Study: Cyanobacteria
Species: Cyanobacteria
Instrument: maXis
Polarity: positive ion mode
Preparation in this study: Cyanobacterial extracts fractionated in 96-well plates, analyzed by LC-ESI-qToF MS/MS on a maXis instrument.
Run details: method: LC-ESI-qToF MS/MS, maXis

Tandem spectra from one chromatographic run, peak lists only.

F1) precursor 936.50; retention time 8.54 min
172.02 = 345, 226.96 = 383, 239.03 = 583, 281.13 = 408, 299.14 = 306, 324.02 = 366, 377.17 = 575, 409.19 = 630, 476.19 = 323, 503.19 = 315, 521.20 = 426, 553.23 = 362, 657.29 = 451, 657.33 = 417, 663.34 = 319, 675.31 = 421, 689.32 = 413, 722.30 = 323, 770.30 = 336, 808.34 = 451, 834.39 = 672, 860.44 = 294, 890.43 = 1000, 892.44 = 311, 894.45 = 392, 895.46 = 328, 904.43 = 349, 922.44 = 826

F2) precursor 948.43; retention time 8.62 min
139.07 = 102, 165.07 = 102, 226.96 = 192, 258.08 = 102, 288.95 = 99, 356.90 = 95, 362.23 = 102, 419.17 = 99, 441.86 = 99, 509.17 = 132, 581.18 = 104, 675.37 = 99, 695.09 = 109, 716.81 = 118, 733.30 = 104, 749.27 = 92, 847.36 = 111, 886.38 = 97, 886.47 = 97, 899.13 = 102, 905.40 = 127, 926.59 = 115, 944.46 = 134, 945.46 = 92, 945.58 = 134, 946.41 = 310, 948.43 = 1000, 948.55 = 95

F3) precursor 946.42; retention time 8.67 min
120.07 = 116, 158.98 = 154, 176.14 = 107, 236.15 = 94, 283.14 = 96, 301.21 = 171, 419.34 = 94, 437.19 = 103, 455.13 = 94, 469.23 = 103, 510.22 = 105, 531.16 = 129, 534.32 = 101, 553.29 = 116, 617.34 = 94, 620.27 = 90, 667.33 = 118, 685.31 = 99, 691.31 = 94, 702.30 = 124, 709.32 = 92, 772.30 = 92, 884.42 = 193, 941.46 = 146, 942.46 = 839, 943.45 = 353, 944.46 = 126, 946.41 = 1000

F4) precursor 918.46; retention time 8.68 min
183.12 = 495, 263.17 = 379, 289.18 = 515, 295.20 = 417, 301.21 = 1000, 302.21 = 447, 347.25 = 379, 393.16 = 379, 409.14 = 388, 428.09 = 505, 437.18 = 379, 438.08 = 398, 489.34 = 388, 490.19 = 398, 515.14 = 417, 521.14 = 456, 554.25 = 417, 555.75 = 388, 565.14 = 437, 651.28 = 622, 653.27 = 408, 669.53 = 417, 715.99 = 456, 771.85 = 515, 789.99 = 680, 851.63 = 573, 918.42 = 583, 918.50 = 427

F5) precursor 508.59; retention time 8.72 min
204.01 = 73, 217.96 = 73, 243.96 = 97, 282.30 = 75, 288.93 = 87, 301.21 = 93, 302.87 = 79, 314.68 = 79, 318.54 = 118, 331.22 = 77, 370.20 = 97, 370.88 = 75, 371.16 = 87, 372.25 = 107, 397.26 = 103, 417.32 = 89, 431.17 = 83, 432.40 = 77, 437.19 = 89, 462.09 = 79, 466.28 = 77, 475.32 = 79, 482.29 = 105, 491.70 = 107, 505.68 = 81, 505.83 = 97, 508.26 = 83, 508.58 = 1000

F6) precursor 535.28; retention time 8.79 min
203.93 = 18, 405.21 = 19, 411.24 = 17, 419.22 = 23, 433.21 = 49, 434.21 = 28, 434.25 = 33, 435.25 = 90, 436.25 = 29, 447.22 = 97, 448.22 = 49, 461.23 = 27, 462.24 = 19, 463.29 = 35, 485.34 = 18, 506.23 = 69, 507.27 = 116, 508.27 = 26, 508.35 = 17, 515.24 = 28, 516.25 = 19, 520.25 = 24, 533.25 = 37, 533.33 = 21, 535.04 = 20, 535.16 = 21, 535.21 = 27, 535.27 = 1000

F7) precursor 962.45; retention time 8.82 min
158.96 = 59, 226.95 = 99, 237.23 = 60, 355.20 = 58, 406.24 = 65, 427.21 = 64, 437.19 = 58, 541.77 = 55, 559.25 = 56, 579.18 = 55, 610.35 = 55, 645.78 = 55, 662.27 = 59, 673.29 = 82, 718.96 = 56, 723.41 = 62, 726.18 = 59, 792.28 = 69, 850.32 = 126, 862.36 = 83, 867.04 = 56, 871.88 = 64, 901.37 = 56, 935.30 = 72, 944.42 = 76, 958.54 = 55, 959.98 = 123, 962.44 = 1000

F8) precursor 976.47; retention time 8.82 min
158.96 = 37, 174.05 = 37, 226.95 = 64, 243.95 = 50, 268.13 = 37, 288.92 = 44, 296.22 = 37, 371.16 = 54, 385.26 = 37, 420.10 = 58, 434.90 = 45, 473.33 = 57, 557.79 = 38, 669.30 = 47, 673.29 = 39, 697.31 = 44, 761.34 = 41, 763.33 = 50, 877.39 = 50, 909.63 = 41, 914.43 = 38, 915.48 = 40, 932.44 = 38, 950.69 = 41, 958.45 = 54, 960.17 = 43, 976.46 = 1000, 976.59 = 45

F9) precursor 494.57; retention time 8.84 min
158.96 = 44, 220.93 = 83, 226.95 = 66, 235.13 = 45, 242.28 = 45, 251.03 = 45, 288.92 = 128, 372.17 = 43, 389.88 = 46, 407.41 = 72, 444.28 = 42, 453.16 = 45, 468.28 = 42, 494.57 = 1000, 494.73 = 44, 494.82 = 43

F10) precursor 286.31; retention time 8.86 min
90.24 = 48, 126.05 = 57, 142.03 = 60, 145.07 = 52, 151.25 = 61, 158.96 = 67, 169.13 = 84, 172.17 = 53, 179.14 = 61, 216.92 = 52, 220.93 = 119, 221.64 = 86, 222.87 = 55, 243.13 = 64, 243.60 = 72, 260.62 = 57, 273.16 = 86, 284.29 = 646, 284.33 = 50, 286.16 = 59, 286.31 = 1000

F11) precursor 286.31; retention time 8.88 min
75.55 = 74, 79.15 = 64, 105.89 = 49, 119.67 = 57, 183.12 = 67, 205.16 = 52, 219.90 = 45, 221.99 = 50, 224.02 = 55, 226.11 = 53, 229.21 = 67, 241.14 = 60, 243.24 = 52, 255.88 = 57, 262.04 = 52, 268.30 = 78, 284.29 = 589, 284.33 = 56, 286.13 = 59, 286.31 = 1000

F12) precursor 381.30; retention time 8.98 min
100.08 = 34, 109.10 = 115, 127.11 = 38, 145.94 = 37, 168.08 = 44, 175.95 = 25, 190.90 = 33, 225.61 = 36, 226.25 = 31, 226.95 = 36, 251.12 = 42, 257.25 = 41, 267.10 = 46, 303.26 = 33, 303.36 = 45, 311.16 = 47, 313.21 = 30, 323.63 = 33, 341.19 = 33, 341.24 = 31, 359.21 = 44, 365.34 = 34, 369.25 = 41, 379.22 = 34, 379.29 = 38, 381.25 = 44, 381.30 = 1000, 381.35 = 42

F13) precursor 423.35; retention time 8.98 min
98.34 = 72, 154.08 = 80, 216.92 = 59, 237.18 = 74, 285.84 = 64, 289.93 = 69, 292.96 = 74, 295.20 = 66, 315.16 = 61, 341.17 = 55, 359.22 = 72, 375.78 = 63, 384.86 = 55, 385.18 = 55, 404.85 = 80, 406.97 = 75, 421.36 = 74, 423.14 = 56, 423.22 = 78, 423.26 = 59, 423.34 = 1000

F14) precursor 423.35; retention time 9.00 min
60.73 = 49, 109.10 = 44, 125.13 = 48, 207.16 = 50, 220.93 = 42, 220.95 = 41, 221.07 = 44, 223.98 = 37, 225.91 = 40, 255.21 = 35, 257.49 = 39, 288.92 = 113, 297.08 = 50, 313.20 = 35, 321.14 = 40, 333.98 = 53, 341.21 = 50, 354.23 = 39, 357.24 = 35, 367.22 = 44, 380.31 = 55, 383.02 = 43, 386.18 = 36, 406.04 = 37, 421.23 = 34, 423.27 = 36, 423.34 = 1000, 423.47 = 54

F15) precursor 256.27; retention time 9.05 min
103.00 = 40, 103.07 = 35, 122.06 = 41, 132.61 = 38, 136.62 = 39, 157.98 = 46, 158.97 = 44, 161.12 = 42, 163.64 = 56, 177.12 = 45, 194.58 = 33, 194.92 = 31, 196.14 = 36, 202.86 = 48, 207.18 = 26, 219.21 = 48, 232.34 = 35, 234.06 = 49, 238.26 = 36, 256.11 = 35, 256.26 = 1000, 256.31 = 58

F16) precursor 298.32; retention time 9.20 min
70.98 = 61, 80.72 = 50, 138.63 = 50, 184.89 = 118, 184.97 = 72, 187.09 = 76, 238.90 = 61, 256.26 = 1000, 257.26 = 267, 258.26 = 68, 260.45 = 54, 275.68 = 79, 298.31 = 152

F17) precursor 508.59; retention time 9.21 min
109.06 = 66, 174.39 = 51, 180.07 = 64, 192.02 = 51, 217.96 = 51, 224.91 = 51, 226.95 = 51, 254.28 = 50, 256.30 = 62, 277.13 = 50, 280.88 = 47, 283.25 = 51, 284.74 = 49, 306.89 = 54, 319.70 = 56, 342.80 = 64, 370.87 = 56, 371.16 = 95, 394.57 = 58, 410.45 = 50, 422.82 = 50, 437.79 = 50, 452.38 = 57, 456.83 = 50, 472.82 = 92, 474.29 = 60, 508.58 = 1000, 508.67 = 49

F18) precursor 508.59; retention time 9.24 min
200.95 = 41, 209.11 = 63, 226.71 = 43, 228.86 = 47, 232.98 = 46, 234.16 = 39, 243.21 = 43, 256.27 = 55, 266.84 = 39, 268.14 = 41, 284.30 = 46, 290.93 = 44, 304.38 = 38, 304.89 = 52, 376.99 = 45, 385.23 = 36, 432.31 = 43, 437.22 = 37, 438.26 = 45, 449.80 = 47, 460.17 = 35, 467.36 = 58, 474.29 = 38, 505.30 = 43, 505.34 = 40, 508.58 = 1000, 508.71 = 41, 508.96 = 36

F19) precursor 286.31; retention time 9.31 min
209.62 = 88, 213.15 = 59, 220.88 = 59, 220.93 = 178, 266.67 = 60, 268.30 = 100, 271.20 = 50, 273.80 = 52, 284.15 = 56, 284.29 = 237, 284.33 = 54, 286.05 = 46, 286.31 = 1000, 286.44 = 37

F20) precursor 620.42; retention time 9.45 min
61.88 = 75, 62.03 = 60, 121.11 = 66, 161.09 = 63, 189.10 = 59, 220.93 = 62, 226.95 = 109, 263.12 = 69, 263.20 = 59, 292.23 = 57, 340.36 = 65, 365.14 = 65, 385.36 = 63, 407.19 = 62, 414.78 = 75, 416.87 = 78, 453.35 = 67, 466.52 = 67, 469.35 = 63, 492.90 = 60, 512.88 = 60, 515.87 = 62, 543.58 = 57, 586.37 = 63, 609.42 = 57, 611.77 = 82, 617.93 = 119, 620.41 = 1000

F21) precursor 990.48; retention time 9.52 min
136.10 = 21, 226.95 = 34, 288.93 = 23, 308.21 = 22, 349.30 = 18, 430.95 = 21, 431.05 = 19, 473.11 = 19, 598.86 = 18, 647.25 = 18, 728.36 = 18, 759.38 = 21, 783.30 = 25, 786.31 = 19, 848.33 = 36, 849.34 = 32, 850.23 = 23, 889.42 = 40, 923.81 = 18, 928.48 = 25, 929.46 = 28, 942.44 = 20, 952.50 = 20, 972.45 = 29, 974.78 = 23, 985.51 = 20, 988.53 = 18, 990.47 = 1000

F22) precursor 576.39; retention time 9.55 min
158.96 = 70, 166.10 = 45, 177.11 = 44, 254.14 = 46, 288.94 = 41, 331.17 = 38, 345.16 = 44, 362.92 = 60, 377.34 = 39, 380.28 = 46, 381.29 = 58, 442.85 = 42, 482.74 = 39, 518.79 = 39, 525.19 = 47, 530.44 = 40, 541.34 = 49, 565.40 = 39, 566.41 = 43, 568.75 = 42, 573.40 = 71, 573.90 = 56, 574.40 = 114, 576.38 = 1000, 576.52 = 44, 576.62 = 44, 576.71 = 49, 576.77 = 41

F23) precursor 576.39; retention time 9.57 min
184.89 = 61, 196.07 = 54, 226.95 = 61, 235.12 = 54, 254.14 = 79, 256.26 = 58, 276.15 = 55, 288.92 = 54, 315.24 = 56, 333.20 = 49, 403.31 = 76, 441.32 = 54, 442.87 = 61, 504.31 = 56, 508.12 = 59, 521.36 = 56, 539.49 = 56, 543.14 = 80, 547.32 = 52, 566.39 = 55, 573.40 = 54, 573.47 = 69, 573.75 = 80, 573.88 = 69, 573.92 = 63, 574.41 = 114, 574.51 = 52, 576.38 = 1000

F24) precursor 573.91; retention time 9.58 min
59.40 = 359, 226.95 = 1000, 301.12 = 444, 357.14 = 350, 371.16 = 299, 386.12 = 316, 412.27 = 376, 430.91 = 308, 439.76 = 367, 443.36 = 308, 473.29 = 308, 475.21 = 333, 508.15 = 308, 527.99 = 573, 530.52 = 308, 540.30 = 436, 542.86 = 316, 566.39 = 376, 570.86 = 419, 571.42 = 299, 573.92 = 342

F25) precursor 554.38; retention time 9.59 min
133.98 = 59, 177.11 = 53, 188.10 = 79, 192.07 = 66, 208.54 = 59, 235.14 = 81, 285.26 = 81, 297.24 = 57, 337.25 = 57, 350.89 = 54, 352.89 = 65, 378.22 = 65, 380.02 = 53, 418.24 = 62, 418.87 = 63, 429.23 = 54, 469.36 = 60, 497.80 = 53, 518.35 = 66, 529.50 = 51, 543.39 = 94, 544.38 = 66, 551.33 = 63, 551.63 = 56, 552.39 = 74, 552.64 = 66, 554.37 = 1000, 554.44 = 65

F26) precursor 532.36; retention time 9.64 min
60.51 = 70, 99.08 = 57, 158.96 = 56, 202.10 = 68, 271.32 = 50, 276.16 = 66, 288.92 = 54, 291.22 = 50, 294.93 = 70, 302.26 = 57, 395.22 = 65, 395.73 = 49, 396.23 = 69, 419.13 = 60, 430.91 = 56, 460.28 = 61, 467.23 = 58, 499.15 = 56, 529.34 = 52, 529.46 = 60, 529.57 = 49, 529.84 = 89, 529.88 = 143, 530.32 = 50, 530.41 = 50, 532.01 = 54, 532.36 = 1000, 532.56 = 52

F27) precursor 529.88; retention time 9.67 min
158.97 = 901, 173.14 = 505, 190.93 = 406, 226.95 = 406, 232.13 = 385, 277.14 = 396, 288.93 = 417, 291.96 = 615, 329.25 = 539, 329.90 = 483, 330.25 = 461, 353.23 = 450, 385.36 = 417, 408.35 = 417, 459.23 = 385, 465.22 = 494, 486.17 = 505, 495.34 = 659, 518.69 = 604, 521.36 = 561, 522.37 = 1000, 525.94 = 428, 527.18 = 406, 527.39 = 396, 528.32 = 583, 529.83 = 450, 529.88 = 472, 530.16 = 549

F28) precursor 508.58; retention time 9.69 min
159.11 = 29, 168.10 = 29, 194.45 = 42, 210.12 = 36, 227.05 = 32, 232.13 = 43, 254.29 = 31, 256.30 = 31, 267.29 = 28, 270.31 = 29, 284.33 = 28, 298.16 = 31, 306.25 = 36, 329.27 = 29, 337.26 = 28, 347.16 = 36, 365.14 = 30, 373.20 = 28, 374.22 = 50, 454.57 = 36, 477.88 = 31, 479.61 = 29, 499.86 = 36, 503.67 = 29, 505.35 = 28, 506.48 = 33, 506.58 = 31, 508.58 = 1000

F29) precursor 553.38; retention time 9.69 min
192.97 = 86, 195.11 = 93, 210.11 = 84, 226.95 = 82, 243.14 = 78, 243.68 = 86, 244.04 = 87, 265.92 = 82, 270.31 = 69, 327.22 = 78, 359.14 = 87, 385.18 = 71, 397.23 = 75, 466.21 = 71, 529.50 = 100, 534.51 = 75, 539.50 = 80, 543.37 = 69, 543.88 = 86, 544.40 = 84, 550.59 = 149, 550.63 = 64, 551.33 = 202, 551.63 = 51, 551.83 = 82, 551.88 = 66, 553.30 = 64, 553.38 = 1000

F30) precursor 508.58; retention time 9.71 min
60.09 = 27, 69.09 = 27, 89.47 = 36, 133.08 = 27, 144.58 = 39, 166.59 = 28, 188.10 = 40, 222.15 = 40, 226.96 = 27, 232.13 = 43, 253.16 = 42, 280.90 = 33, 306.88 = 27, 358.77 = 28, 371.16 = 33, 374.23 = 35, 381.11 = 44, 403.83 = 30, 423.09 = 27, 440.16 = 33, 463.33 = 28, 498.58 = 27, 499.35 = 27, 499.86 = 36, 506.78 = 31, 508.30 = 38, 508.35 = 32, 508.58 = 1000

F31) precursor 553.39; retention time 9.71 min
158.97 = 76, 175.13 = 66, 185.14 = 89, 214.15 = 74, 226.95 = 54, 263.13 = 62, 282.89 = 68, 320.18 = 55, 320.87 = 54, 420.88 = 60, 421.01 = 68, 458.74 = 65, 533.46 = 65, 536.45 = 63, 537.01 = 62, 537.79 = 59, 543.38 = 55, 550.58 = 60, 550.63 = 151, 550.89 = 55, 551.33 = 151, 551.40 = 59, 551.58 = 60, 551.64 = 74, 553.12 = 79, 553.38 = 1000, 553.45 = 114, 553.65 = 62

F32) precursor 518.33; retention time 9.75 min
110.10 = 336, 165.09 = 346, 221.12 = 411, 225.11 = 355, 226.95 = 383, 236.92 = 355, 242.92 = 607, 244.91 = 383, 248.24 = 421, 263.12 = 327, 268.87 = 346, 270.32 = 383, 378.90 = 327, 382.82 = 439, 385.22 = 336, 410.83 = 374, 450.82 = 467, 453.33 = 654, 481.07 = 411, 497.95 = 336, 514.79 = 421, 515.36 = 636, 515.53 = 505, 516.35 = 776, 518.22 = 355, 518.32 = 336, 518.42 = 393, 518.57 = 1000

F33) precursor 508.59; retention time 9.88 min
121.04 = 26, 220.94 = 28, 221.22 = 25, 243.94 = 36, 245.29 = 32, 256.26 = 34, 256.31 = 29, 257.27 = 29, 259.28 = 29, 270.31 = 25, 284.33 = 34, 288.92 = 29, 306.90 = 29, 336.26 = 31, 366.28 = 26, 371.16 = 71, 397.24 = 29, 437.24 = 48, 439.87 = 33, 441.33 = 31, 463.31 = 48, 468.83 = 28, 484.26 = 25, 505.43 = 47, 506.52 = 32, 506.56 = 36, 508.45 = 35, 508.58 = 1000

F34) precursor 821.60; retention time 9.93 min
174.11 = 78, 214.98 = 71, 226.95 = 116, 242.93 = 88, 282.89 = 84, 288.92 = 75, 336.93 = 69, 341.21 = 69, 343.13 = 75, 430.92 = 65, 435.27 = 65, 462.40 = 65, 462.80 = 92, 514.89 = 67, 616.11 = 73, 780.56 = 90, 801.53 = 77, 818.70 = 84, 819.56 = 50, 821.60 = 1000

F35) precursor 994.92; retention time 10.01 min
67.01 = 79, 158.97 = 87, 226.95 = 195, 288.92 = 77, 308.93 = 77, 346.06 = 83, 367.17 = 85, 380.95 = 75, 399.24 = 81, 420.90 = 79, 443.06 = 91, 455.12 = 77, 495.30 = 85, 522.60 = 1000, 523.60 = 710, 524.60 = 149, 528.82 = 73, 616.32 = 77, 634.91 = 87, 646.84 = 102, 758.35 = 95, 769.90 = 77, 887.45 = 89, 906.94 = 79, 943.59 = 75, 992.66 = 77, 994.89 = 106, 994.92 = 79

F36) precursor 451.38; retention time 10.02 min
56.25 = 52, 244.92 = 42, 260.50 = 51, 315.66 = 59, 327.14 = 52, 337.84 = 51, 371.16 = 44, 374.07 = 51, 377.57 = 44, 381.83 = 45, 385.25 = 49, 385.66 = 49, 413.26 = 171, 426.33 = 62, 448.40 = 51, 449.22 = 38, 449.29 = 44, 451.20 = 46, 451.38 = 1000

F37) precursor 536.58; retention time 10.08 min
120.60 = 93, 132.98 = 77, 145.03 = 82, 196.00 = 99, 265.96 = 91, 268.94 = 77, 277.19 = 124, 282.28 = 95, 284.29 = 95, 315.13 = 68, 327.18 = 95, 382.83 = 108, 389.22 = 108, 397.11 = 88, 400.83 = 77, 404.36 = 86, 486.44 = 86, 491.14 = 60, 493.14 = 97, 495.30 = 311, 496.30 = 267, 518.49 = 86, 518.57 = 139, 532.85 = 99, 533.34 = 152, 533.87 = 93, 534.58 = 124, 536.58 = 1000

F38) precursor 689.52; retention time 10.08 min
151.11 = 78, 158.96 = 78, 200.95 = 90, 203.19 = 113, 226.95 = 80, 301.18 = 84, 307.17 = 90, 354.83 = 82, 356.79 = 84, 455.36 = 107, 470.80 = 82, 477.84 = 84, 488.87 = 148, 550.31 = 78, 550.77 = 102, 619.75 = 125, 621.87 = 92, 646.42 = 84, 649.46 = 86, 657.80 = 100, 658.03 = 80, 679.77 = 80, 685.58 = 150, 686.13 = 92, 687.47 = 117, 689.37 = 84, 689.45 = 107, 689.51 = 1000

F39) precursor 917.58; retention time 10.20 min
158.96 = 495, 217.37 = 463, 226.95 = 1000, 242.93 = 937, 308.90 = 453, 313.07 = 505, 450.84 = 411, 487.32 = 442, 489.26 = 442, 508.58 = 474, 509.15 = 579, 521.25 = 432, 579.27 = 432, 608.24 = 516, 660.82 = 442, 682.40 = 421, 734.35 = 421, 765.33 = 432, 783.53 = 432, 784.75 = 537, 789.97 = 568, 790.02 = 463, 790.56 = 432, 822.40 = 526, 835.68 = 432, 868.83 = 421, 904.48 = 474, 917.58 = 779

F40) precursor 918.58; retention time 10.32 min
158.97 = 308, 191.14 = 392, 198.84 = 400, 210.07 = 369, 225.74 = 392, 226.95 = 1000, 227.95 = 308, 323.11 = 315, 371.17 = 369, 378.15 = 323, 401.29 = 331, 401.96 = 338, 430.91 = 385, 503.25 = 315, 522.62 = 577, 532.22 = 369, 564.82 = 323, 593.35 = 338, 609.28 = 331, 702.87 = 369, 707.39 = 315, 783.85 = 492, 789.99 = 615, 897.46 = 315, 900.46 = 323, 914.49 = 554, 918.58 = 562, 918.64 = 354

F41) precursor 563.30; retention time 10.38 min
158.96 = 48, 175.16 = 25, 226.95 = 63, 294.94 = 69, 362.93 = 84, 383.40 = 26, 430.91 = 79, 434.21 = 38, 434.25 = 42, 435.25 = 82, 436.26 = 32, 447.22 = 55, 448.21 = 29, 448.26 = 37, 451.39 = 27, 461.24 = 71, 462.24 = 51, 476.27 = 25, 507.27 = 58, 517.26 = 47, 534.26 = 52, 535.27 = 68, 536.26 = 47, 536.31 = 30, 537.31 = 46, 547.27 = 28, 561.27 = 41, 563.30 = 1000

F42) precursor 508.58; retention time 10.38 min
142.94 = 23, 157.48 = 24, 176.13 = 23, 184.89 = 27, 226.95 = 41, 270.31 = 23, 271.31 = 35, 305.57 = 23, 306.90 = 47, 320.87 = 26, 329.15 = 25, 343.14 = 28, 372.96 = 27, 374.16 = 23, 376.94 = 23, 439.16 = 30, 443.30 = 22, 453.76 = 26, 460.14 = 23, 469.81 = 22, 474.79 = 23, 485.35 = 24, 506.43 = 24, 506.56 = 26, 508.20 = 25, 508.26 = 50, 508.58 = 1000, 508.85 = 24

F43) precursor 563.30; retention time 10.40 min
90.98 = 38, 158.96 = 84, 226.95 = 124, 258.23 = 58, 290.28 = 41, 294.94 = 42, 362.93 = 166, 400.34 = 41, 430.91 = 82, 431.91 = 42, 433.20 = 45, 434.24 = 63, 435.25 = 94, 447.21 = 124, 448.23 = 75, 460.22 = 38, 461.23 = 134, 462.24 = 42, 489.25 = 38, 507.28 = 64, 519.15 = 40, 535.26 = 257, 535.30 = 111, 536.27 = 49, 536.31 = 100, 561.38 = 43, 563.12 = 40, 563.30 = 1000

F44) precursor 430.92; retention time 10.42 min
90.98 = 87, 122.22 = 65, 158.96 = 227, 165.09 = 65, 182.89 = 72, 184.89 = 75, 221.12 = 91, 226.95 = 1000, 227.95 = 133, 228.95 = 96, 257.10 = 65, 294.94 = 68, 320.87 = 52, 329.27 = 96, 333.29 = 77, 350.95 = 70, 361.15 = 66, 363.19 = 99, 410.82 = 72, 412.37 = 66, 428.23 = 63, 428.34 = 115, 428.42 = 61, 429.30 = 143, 429.32 = 65, 429.37 = 70, 431.18 = 77, 431.29 = 72

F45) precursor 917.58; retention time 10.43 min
161.02 = 222, 177.06 = 275, 226.95 = 1000, 228.96 = 254, 294.94 = 481, 307.29 = 233, 320.87 = 222, 362.93 = 323, 371.16 = 360, 375.48 = 238, 462.81 = 302, 494.58 = 228, 522.59 = 233, 523.60 = 281, 566.25 = 270, 573.45 = 233, 575.09 = 249, 580.26 = 381, 592.77 = 217, 600.86 = 233, 607.26 = 243, 639.28 = 513, 640.28 = 265, 716.82 = 302, 789.96 = 217, 816.89 = 233, 881.36 = 222, 917.58 = 450

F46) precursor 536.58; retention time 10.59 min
83.79 = 93, 128.95 = 77, 145.14 = 72, 155.03 = 82, 158.97 = 151, 212.24 = 80, 228.23 = 82, 240.94 = 72, 284.29 = 131, 298.87 = 67, 302.17 = 74, 371.17 = 65, 372.17 = 70, 389.19 = 65, 402.26 = 70, 413.17 = 74, 438.50 = 118, 504.32 = 72, 528.57 = 72, 533.36 = 72, 533.50 = 103, 533.54 = 65, 533.84 = 121, 534.32 = 70, 534.36 = 75, 534.50 = 64, 534.57 = 85, 536.57 = 1000

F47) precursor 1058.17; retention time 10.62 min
158.96 = 148, 226.95 = 401, 242.93 = 88, 362.93 = 148, 420.89 = 94, 437.21 = 115, 444.86 = 88, 455.30 = 100, 514.80 = 83, 522.53 = 109, 522.60 = 1000, 522.85 = 86, 523.60 = 351, 524.59 = 83, 532.91 = 90, 556.86 = 90, 652.77 = 106, 718.89 = 90, 783.85 = 96, 786.84 = 188, 787.82 = 83, 864.77 = 88, 871.29 = 106, 920.25 = 100, 958.97 = 86, 987.81 = 96, 1012.35 = 94, 1025.31 = 88

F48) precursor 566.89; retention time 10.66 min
158.48 = 93, 158.96 = 139, 169.04 = 93, 213.12 = 69, 226.95 = 1000, 227.96 = 124, 243.94 = 69, 265.97 = 72, 285.68 = 89, 294.94 = 297, 300.25 = 70, 306.91 = 88, 362.93 = 678, 425.27 = 70, 430.92 = 375, 431.93 = 123, 433.23 = 77, 532.35 = 86, 534.35 = 80, 535.13 = 78, 542.25 = 75, 562.86 = 85, 563.31 = 69, 563.56 = 73, 564.30 = 108, 564.61 = 126, 565.28 = 81, 566.62 = 110

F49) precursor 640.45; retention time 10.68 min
140.96 = 22, 173.16 = 20, 200.95 = 23, 226.95 = 83, 242.93 = 23, 243.17 = 27, 299.31 = 22, 299.88 = 22, 336.93 = 34, 359.77 = 21, 362.92 = 23, 368.87 = 20, 413.27 = 21, 415.25 = 25, 458.85 = 23, 507.13 = 36, 545.35 = 21, 573.37 = 21, 604.89 = 28, 631.44 = 21, 634.75 = 21, 637.44 = 34, 638.10 = 20, 638.46 = 49, 638.61 = 20, 640.17 = 22, 640.44 = 1000, 640.65 = 47

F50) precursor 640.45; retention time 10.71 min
132.99 = 26, 158.96 = 28, 214.16 = 30, 226.95 = 55, 270.98 = 25, 273.69 = 25, 280.19 = 28, 289.23 = 27, 362.92 = 49, 371.16 = 40, 386.22 = 24, 388.86 = 25, 442.86 = 32, 446.88 = 24, 461.56 = 25, 475.21 = 23, 506.84 = 25, 507.14 = 33, 551.24 = 24, 575.15 = 24, 637.52 = 25, 637.96 = 24, 638.47 = 58, 638.69 = 33, 640.05 = 28, 640.23 = 29, 640.44 = 1000, 640.58 = 36

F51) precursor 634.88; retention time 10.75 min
158.96 = 184, 159.96 = 52, 185.13 = 65, 226.95 = 1000, 227.95 = 88, 228.95 = 52, 235.14 = 55, 243.94 = 53, 272.20 = 61, 294.94 = 88, 301.22 = 53, 327.90 = 57, 362.93 = 552, 363.94 = 70, 398.81 = 55, 427.31 = 52, 430.20 = 61, 430.92 = 683, 431.92 = 80, 476.35 = 73, 485.34 = 64, 498.90 = 168, 528.80 = 71, 553.89 = 77, 570.85 = 56, 631.40 = 92, 631.44 = 53, 633.17 = 55
